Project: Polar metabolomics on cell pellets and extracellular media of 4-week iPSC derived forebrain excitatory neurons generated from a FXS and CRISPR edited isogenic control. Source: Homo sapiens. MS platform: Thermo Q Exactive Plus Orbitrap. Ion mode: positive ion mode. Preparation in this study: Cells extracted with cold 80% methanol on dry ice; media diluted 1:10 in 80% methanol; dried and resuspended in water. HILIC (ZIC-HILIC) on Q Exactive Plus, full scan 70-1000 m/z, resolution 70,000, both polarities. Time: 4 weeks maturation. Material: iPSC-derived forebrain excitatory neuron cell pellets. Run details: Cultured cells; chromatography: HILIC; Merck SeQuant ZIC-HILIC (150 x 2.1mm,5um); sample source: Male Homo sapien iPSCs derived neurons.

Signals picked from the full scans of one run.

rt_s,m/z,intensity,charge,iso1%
452,142.048,2.7e5,-,-
452,179.064,2.3e5,-,-
452,258.065,2.0e5,-,-
452,190.107,1.9e5,-,-
452,284.206,1.3e5,-,-
452,76.076,9.5e4,-,-
454,194.085,3.1e5,-,-
454,114.111,2.7e5,-,-
454,291.640,2.4e5,-,-
454,126.055,2.2e5,-,-
454,582.272,2.1e5,-,-
455,125.071,8.0e5,-,-
455,87.045,7.5e5,-,-
455,158.154,5.4e5,-,-
455,124.079,4.4e5,-,-
455,217.062,2.0e5,-,-
457,98.060,8.0e5,-,-
457,121.063,7.9e5,-,-
457,125.000,7.7e5,-,-
457,143.082,6.8e5,-,-
457,195.080,5.9e5,-,-
457,214.067,5.3e5,-,-
457,365.105,5.1e5,-,-
457,115.087,4.0e5,-,-
457,341.174,3.6e5,-,-
457,592.300,3.2e5,-,-
457,399.137,2.7e5,-,-
457,479.219,2.6e5,-,-
457,89.080,2.6e5,-,-
458,269.095,6.7e5,-,-
458,380.151,4.0e5,-,-
459,258.128,9.5e5,-,-
459,469.197,4.7e5,-,-
461,353.185,8.5e5,-,-
461,147.121,5.5e5,-,-
462,120.081,5.1e5,-,-
462,221.019,3.8e5,-,-
464,124.087,4.2e5,-,-
465,526.197,6.0e5,-,-
468,105.111,8.6e5,-,-
468,131.082,6.0e5,-,-
468,131.342,4.6e5,-,-
469,136.048,9.1e5,-,-
469,646.282,8.9e5,-,-
469,668.263,5.8e5,-,-
469,520.249,4.1e5,-,-
471,794.297,7.1e5,-,-
472,283.110,5.6e5,-,-
472,115.064,4.2e5,-,-
474,125.000,8.1e5,-,-
474,361.087,7.2e5,-,-
476,261.118,7.4e5,-,-
476,257.975,3.0e5,-,-
478,146.980,7.1e5,-,-
478,130.044,5.9e5,-,-
479,132.088,7.3e5,-,-
479,87.056,6.1e5,-,-
481,217.130,5.7e5,-,-
481,178.059,4.5e5,-,-
481,233.113,2.4e5,-,-
482,147.082,9.4e5,-,-
482,622.207,3.6e5,-,-
482,278.065,2.5e5,-,-
482,204.087,2.4e5,-,-
482,119.090,2.2e5,-,-
482,130.002,1.9e5,-,-
482,112.095,1.6e5,-,-
484,130.055,9.0e5,-,-
484,147.070,8.6e5,-,-
484,92.017,8.3e5,-,-
484,112.023,5.5e5,-,-
484,112.087,4.1e5,-,-
484,89.108,1.9e5,-,-
484,293.145,1.8e5,-,-
484,251.185,1.8e5,-,-
484,130.035,1.8e5,-,-
484,230.186,1.8e5,-,-
485,157.074,7.8e5,-,-
485,381.079,6.1e5,-,-
485,115.088,4.1e5,-,-
485,75.100,4.0e5,-,-
485,191.040,3.5e5,-,-
486,95.061,9.4e5,-,-
486,93.045,6.1e5,-,-
486,131.047,5.8e5,-,-
486,151.048,3.7e5,-,-
486,173.092,3.3e5,-,-
486,112.051,2.7e5,-,-
486,170.062,2.6e5,-,-
486,128.082,1.9e5,-,-
486,97.040,1.1e5,-,-
488,125.071,5.9e5,-,-
488,576.193,3.5e5,-,-
488,360.150,3.3e5,-,-
488,250.051,3.0e5,-,-
488,107.061,2.8e5,-,-
488,368.184,1.9e5,-,-
488,136.087,1.6e5,-,-
488,117.102,1.3e5,-,-
489,111.056,7.9e5,-,-
